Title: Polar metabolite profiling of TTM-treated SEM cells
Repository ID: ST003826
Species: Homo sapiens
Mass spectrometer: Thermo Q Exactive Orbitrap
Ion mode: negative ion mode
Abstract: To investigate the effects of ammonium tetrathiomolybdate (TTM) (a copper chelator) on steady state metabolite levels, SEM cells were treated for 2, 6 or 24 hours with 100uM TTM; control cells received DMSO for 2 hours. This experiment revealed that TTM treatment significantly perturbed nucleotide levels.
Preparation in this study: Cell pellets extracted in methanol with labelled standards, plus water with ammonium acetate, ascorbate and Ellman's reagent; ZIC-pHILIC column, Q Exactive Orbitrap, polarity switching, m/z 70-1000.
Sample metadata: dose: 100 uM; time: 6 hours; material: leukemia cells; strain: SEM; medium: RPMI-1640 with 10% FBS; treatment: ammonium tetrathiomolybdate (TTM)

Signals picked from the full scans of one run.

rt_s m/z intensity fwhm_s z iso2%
458 275.021 2.7e6 21 1 -
458 359.061 1.9e6 16 - -
458 321.063 1.6e6 21 - -
458 249.060 1.5e6 24 - -
458 408.095 1.5e6 5 - -
458 293.068 1.2e6 16 - -
458 86.025 1.2e6 23 - -
458 124.988 1.1e6 31 - -
458 258.984 1.1e6 5 - -
458 331.047 1.0e6 12 - -
458 391.068 9.2e5 18 - -
458 221.030 9.1e5 20 - -
458 449.074 8.3e5 21 - -
458 283.264 7.5e5 89 - -
458 319.047 7.2e5 28 - -
458 406.067 7.0e5 28 - -
458 394.991 6.8e5 15 - -
458 407.099 6.4e5 15 - -
458 348.074 6.4e5 12 - -
458 315.052 6.2e5 12 - -
458 320.068 6.1e5 12 - -
458 492.079 5.7e5 9 - -
458 394.938 5.5e5 14 - -
458 274.025 5.4e5 24 - -
458 433.078 5.0e5 16 - -
458 227.067 4.7e5 20 - -
458 132.030 4.6e5 20 - -
458 91.022 4.4e5 31 - -
458 290.088 4.2e5 24 - -
458 404.088 4.0e5 10 - -
458 377.089 3.5e5 12 - -
458 347.042 3.4e5 16 - -
458 433.098 3.3e5 6 - -
458 373.077 2.7e5 16 - -
459 234.061 2.5e6 20 - -
459 321.082 2.3e6 17 - -
459 303.051 2.2e6 15 - -
459 294.054 2.1e6 20 1 -
459 301.056 1.8e6 17 1 -
459 404.064 1.1e6 18 - -
459 151.996 1.1e6 18 - -
459 322.058 1.1e6 13 - -
459 323.078 9.5e5 15 - -
459 260.058 9.3e5 14 - -
459 485.125 7.3e5 15 - -
459 406.079 6.8e5 16 - -
459 276.053 6.7e5 21 - -
459 203.019 6.6e5 17 - -
459 375.073 5.8e5 21 - -
459 276.072 5.8e5 24 - -
459 390.084 5.7e5 9 - -
459 299.040 5.6e5 33 - -
459 216.051 4.8e5 24 - -
459 378.084 4.6e5 14 - -
459 129.056 4.2e5 12 - -
459 274.056 4.1e5 29 - -
459 318.083 3.9e5 25 - -
459 493.099 3.6e5 13 - -
460 191.056 1.2e6 14 - -
460 204.051 1.0e6 22 - -
460 304.072 8.5e5 9 - -
460 399.089 8.0e5 13 - -
460 392.100 6.2e5 13 - -
460 435.094 6.0e5 17 - -
460 243.050 6.0e5 22 - -
460 200.104 4.7e5 14 - -
460 178.992 4.1e5 30 - -
460 123.008 4.0e5 20 - -
460 393.104 3.6e5 25 - -
460 142.051 3.5e5 26 - -
460 336.092 3.3e5 12 - -
460 318.063 2.7e5 8 - -
461 309.082 2.1e6 33 - -
461 389.073 1.1e6 16 - -
461 360.989 9.9e5 12 - -
461 345.063 7.5e5 15 - -
461 405.084 6.5e5 24 - -
461 143.035 5.5e5 31 - -
461 265.002 4.8e5 7 - -
461 290.068 4.4e5 6 - -
461 155.018 3.5e5 14 - -
461 187.061 3.4e5 9 - -
462 333.062 1.5e6 10 - -
462 351.073 1.2e6 20 - -
462 361.058 1.1e6 16 - -
462 359.042 1.1e6 10 - -
462 350.053 8.8e5 9 - -
462 327.019 7.8e5 8 - -
462 294.082 7.8e5 21 - -
462 302.051 7.7e5 15 - -
462 159.010 6.8e5 14 - -
462 183.030 6.4e5 16 - -
462 270.007 6.3e5 17 - -
462 304.035 6.0e5 18 - -
462 153.019 5.5e5 25 - -
462 218.066 5.1e5 28 - -
462 438.105 4.7e5 7 - -
462 262.073 4.4e5 7 - -
462 241.035 3.7e5 9 - -
462 420.095 3.5e5 9 - -
462 145.050 3.4e5 26 - -
462 242.066 3.4e5 21 - -
462 257.030 3.3e5 23 - -
462 387.056 3.3e5 17 - -
462 172.957 3.2e5 13 - -
462 337.067 2.9e5 10 - -
462 332.098 2.6e5 21 - -
464 335.077 3.5e6 10 - -
464 295.067 1.5e6 18 - -
464 363.074 1.4e6 13 - -
464 110.024 1.3e6 29 - -
464 437.074 1.1e6 16 - -
464 367.068 8.8e5 13 - -
464 239.003 8.6e5 14 - -
464 363.056 7.8e5 14 - -
464 314.088 7.4e5 12 - -
464 421.090 6.2e5 7 - -
464 348.054 5.7e5 14 - -
464 352.069 5.0e5 9 - -
464 330.083 4.3e5 22 - -
465 305.032 3.0e6 26 1 -
465 362.053 1.7e6 8 - -
465 379.069 1.6e6 14 - -
465 312.000 9.9e5 13 - -
465 113.024 9.2e5 22 - -
465 349.058 8.3e5 20 - -
465 409.079 6.7e5 16 - -
465 387.037 6.2e5 10 - -
465 243.061 5.9e5 17 - -
465 158.046 4.7e5 13 - -
465 279.036 4.4e5 8 - -
465 389.053 4.1e5 21 - -
465 479.084 4.0e5 21 - -
465 322.085 3.8e5 14 - -
465 226.035 3.4e5 14 - -
465 392.063 3.2e5 17 - -
465 261.072 3.0e5 12 - -
466 182.046 1.9e6 35 - -
466 393.083 1.6e6 10 - -
466 403.994 1.4e6 15 - -
466 364.068 1.2e6 13 - -
466 404.986 9.5e5 12 - -
466 365.072 7.9e5 29 - -
466 463.089 7.4e5 13 - -
466 359.079 7.0e5 9 - -
466 135.037 6.9e5 12 - -
466 303.035 6.4e5 25 - -
466 395.063 4.6e5 10 - -
466 156.978 3.4e5 10 - -
466 221.066 2.9e5 12 - -
466 89.007 2.8e5 7 - -
467 287.051 9.8e5 14 - -
467 219.175 9.6e5 37 - -
467 465.068 9.2e5 12 - -
467 185.968 8.7e5 15 - -
467 152.989 8.4e5 20 - -
467 380.064 4.5e5 5 - -
467 378.072 3.8e5 6 - -
468 117.019 2.0e6 17 - -
468 333.027 1.7e6 10 - -
468 376.049 1.3e6 8 - -
468 432.106 6.7e5 6 - -
468 292.075 6.4e5 17 - -
468 356.083 6.3e5 10 - -
468 424.972 6.0e5 10 - -
468 160.025 6.0e5 30 - -
468 273.061 6.0e5 29 - -
468 151.996 5.0e5 6 - -
468 458.114 4.8e5 9 - -
468 451.089 3.1e5 17 - -
469 236.077 7.7e5 17 - -
469 344.078 7.4e5 11 - -
469 279.072 5.1e5 15 - -
469 421.079 5.0e5 20 - -
469 332.030 4.7e5 9 - -
469 419.063 4.1e5 25 - -
469 314.068 3.5e5 6 - -
469 217.016 2.8e5 5 - -
470 345.074 2.4e6 14 - -
470 247.026 2.2e6 8 - -
470 315.063 1.4e6 8 - -
470 232.051 8.8e5 10 - -
470 386.094 8.0e5 9 - -
470 325.041 8.0e5 8 - -
470 85.029 5.1e5 31 - -
470 426.953 3.9e5 10 - -
470 370.063 3.0e5 8 - -
472 291.052 3.5e6 8 - -
472 233.047 3.1e6 47 - -
472 311.007 2.2e6 13 - -
472 372.073 1.7e6 8 - -
472 353.053 1.3e6 8 - -
472 365.053 1.1e6 17 - -
472 363.037 9.3e5 9 - -
472 164.038 9.3e5 10 - -
472 290.056 8.5e5 7 - -
472 378.048 6.2e5 9 - -
472 435.058 6.1e5 9 - -
472 231.954 5.7e5 12 - -
472 115.003 4.7e5 29 - -
472 266.998 4.5e5 7 - -
472 298.056 4.1e5 20 - -
472 173.026 3.3e5 6 - -
473 446.990 2.1e6 10 - -
473 157.062 1.5e6 9 - -
473 88.988 5.4e5 20 - -
473 388.985 5.2e5 8 - -
473 272.041 4.9e5 9 - -
473 403.555 4.8e5 8 - -
473 185.986 3.7e5 17 - -
474 219.050 3.6e6 20 - -
474 375.084 1.7e6 8 - -
474 403.111 1.1e6 5 - -
474 76.970 7.7e5 38 - -
474 808.120 5.9e5 8 - -
474 81.046 5.2e5 29 - -
474 457.028 5.1e5 8 - -
475 515.033 8.1e5 7 - -
475 351.002 6.4e5 8 - -
475 383.083 5.8e5 10 - -
475 292.056 4.7e5 7 - -
476 109.040 2.3e6 14 - -
476 293.068 1.4e6 10 - -
476 80.965 1.2e6 78 - -
476 262.061 1.1e6 9 - -
476 202.048 6.7e5 8 - -
477 134.987 1.4e6 5 - -
479 101.024 3.3e6 34 - -
479 371.028 3.2e6 9 - -
479 300.065 1.6e6 11 - -
479 353.018 1.6e6 11 - -
479 325.058 9.1e5 9 - -
479 421.011 8.9e5 8 - -
480 367.099 2.9e6 14 - -
480 487.039 2.7e6 8 - -
480 165.050 2.6e6 6 - -
480 418.995 2.1e6 11 - -
480 489.054 1.7e6 5 - -
481 87.009 2.4e6 25 - -
482 351.054 2.8e6 14 - -
482 461.059 2.3e6 8 - -
482 145.014 2.2e6 37 - -
483 325.023 3.6e6 10 - -
483 161.026 1.4e6 18 - -
483 211.001 1.3e6 10 - -
483 91.731 1.0e6 16 - -
483 285.025 9.2e5 24 - -
484 321.044 2.9e6 23 - -
484 337.088 2.6e6 13 - -
484 72.993 1.4e6 17 - -
484 460.047 1.2e6 15 - -
485 316.990 2.7e6 16 - -
485 401.039 1.9e6 15 - -
485 397.963 1.4e6 14 - -
485 101.004 1.3e6 21 - -
487 135.073 3.5e6 14 - -
487 163.019 2.7e6 9 - -
487 229.976 1.9e6 28 - -
487 292.067 1.3e6 6 - -
488 320.997 2.8e6 15 - -
489 291.083 3.1e6 20 - -
490 135.071 2.5e6 22 - -
490 135.042 2.5e6 18 - -
490 244.046 2.2e6 20 - -
490 318.083 1.4e6 16 - -
490 362.992 1.2e6 8 - -
490 351.093 1.2e6 14 - -
490 107.023 1.1e6 14 - -
491 118.014 1.8e6 13 - -
491 279.073 1.7e6 17 - -
491 278.040 1.4e6 16 - -
491 289.056 1.1e6 6 - -
491 262.056 1.0e6 9 - -
491 276.040 9.3e5 11 - -
491 153.030 7.8e5 34 - -
492 309.081 2.0e6 28 - -
492 295.056 1.3e6 8 - -
493 137.036 1.6e6 11 - -
493 418.995 1.1e6 11 - -
493 299.040 7.2e5 9 - -
493 162.040 7.1e5 15 - -
495 202.035 1.4e6 30 - -
495 192.988 1.1e6 16 - -
495 331.067 1.0e6 11 - -
495 218.035 1.0e6 14 - -
495 487.038 9.3e5 10 - -
495 249.025 7.6e5 8 - -
496 393.078 1.7e6 14 - -
496 351.002 1.2e6 14 - -
496 266.030 9.2e5 17 - -
496 213.981 8.7e5 21 - -
497 235.045 3.3e6 22 - -
497 305.032 3.0e6 10 - -
497 189.051 1.9e6 13 - -
497 160.842 1.2e6 13 - -
497 586.991 1.2e6 15 - -
497 183.006 1.2e6 14 - -
497 212.056 1.0e6 28 - -
497 304.035 7.8e5 13 - -
498 182.045 3.4e6 28 - -
498 99.009 2.4e6 30 - -
498 362.041 2.2e6 16 - -
498 322.086 1.2e6 11 - -
498 379.068 1.0e6 21 - -
498 485.077 9.6e5 12 - -
498 350.975 5.9e5 21 - -
498 269.030 5.2e5 20 - -
499 85.029 3.5e6 15 - -
499 405.028 1.1e6 11 - -
499 198.041 6.0e5 23 - -
500 369.013 1.6e6 14 - -
500 236.077 1.5e6 31 - -
500 390.036 1.3e6 10 - -
500 377.033 7.3e5 14 - -
500 380.985 5.2e5 6 - -
501 217.082 1.7e6 16 - -
501 132.868 7.8e5 22 - -
501 202.043 6.9e5 10 - -
501 213.040 6.8e5 37 - -
503 170.046 1.3e6 12 - -
503 259.984 1.2e6 9 - -
503 308.981 6.8e5 15 - -
503 367.088 5.7e5 18 - -
504 546.956 7.3e5 13 - -
504 73.029 4.1e5 20 - -
505 390.104 5.9e5 20 - -
505 157.012 5.0e5 15 - -
505 260.077 4.5e5 9 - -
505 199.170 4.0e5 13 - -
506 112.985 8.9e5 25 - -
506 239.003 8.3e5 23 - -
506 101.004 8.0e5 15 - -
506 423.077 7.3e5 10 - -
506 375.073 6.9e5 8 - -
506 342.021 4.6e5 8 - -
506 139.003 4.6e5 9 - -
506 493.062 4.4e5 14 - -
506 446.990 4.2e5 12 - -
506 118.004 3.9e5 8 - -
507 106.022 1.4e6 10 - -
507 306.082 6.6e5 15 - -
507 278.072 5.6e5 9 - -
507 438.077 5.1e5 8 - -
507 128.010 3.0e5 8 - -
508 264.072 2.0e6 25 - -
508 351.073 1.4e6 13 - -
508 160.025 1.3e6 17 - -
508 163.032 8.5e5 14 - -
508 308.098 8.3e5 8 - -
508 429.088 8.0e5 23 - -
508 436.077 6.1e5 17 - -
508 364.069 6.1e5 15 - -
508 168.984 5.8e5 25 - -
508 357.030 5.3e5 13 - -
508 365.042 2.5e5 8 - -
510 220.046 2.7e6 20 - -
510 131.035 1.4e6 21 - -
510 258.061 4.3e5 12 - -
510 423.091 2.5e5 9 - -
511 110.024 7.5e5 45 - -
511 109.040 6.0e5 13 - -
511 87.045 3.7e5 10 - -
511 134.865 3.5e5 8 - -
511 224.020 3.4e5 6 - -
512 437.074 2.7e6 23 - -
512 257.981 2.3e6 6 - -
512 407.063 7.9e5 18 - -
512 195.029 5.9e5 11 - -
512 393.000 5.9e5 25 - -
512 465.068 5.6e5 12 - -
512 237.124 4.2e5 8 - -
513 223.045 2.8e6 33 - -
513 401.093 1.0e6 16 - -
513 391.088 8.4e5 22 - -
513 216.051 5.3e5 12 - -
513 88.988 4.1e5 9 - -
513 204.051 3.7e5 7 - -
513 126.019 3.5e5 8 - -
514 280.028 3.3e6 23 1 -
514 100.040 1.0e6 26 - -
514 123.061 6.6e5 14 - -
514 221.066 5.7e5 10 - -
514 103.040 3.5e5 12 - -
515 231.062 2.7e6 15 - -
515 118.051 2.0e6 14 - -
515 188.056 8.6e5 14 - -
515 125.006 6.8e5 16 - -
515 114.056 5.8e5 25 - -
515 81.046 5.7e5 12 - -
515 95.980 5.2e5 17 - -
515 230.066 4.6e5 10 - -
515 116.035 3.4e5 62 - -
516 357.067 3.1e6 11 - -
516 301.077 1.8e6 21 - -
516 439.148 1.5e6 14 - -
516 421.010 1.4e6 18 - -
516 373.024 1.1e6 21 - -
516 165.095 7.8e5 13 - -
516 361.077 6.0e5 22 - -
516 165.063 5.7e5 14 - -
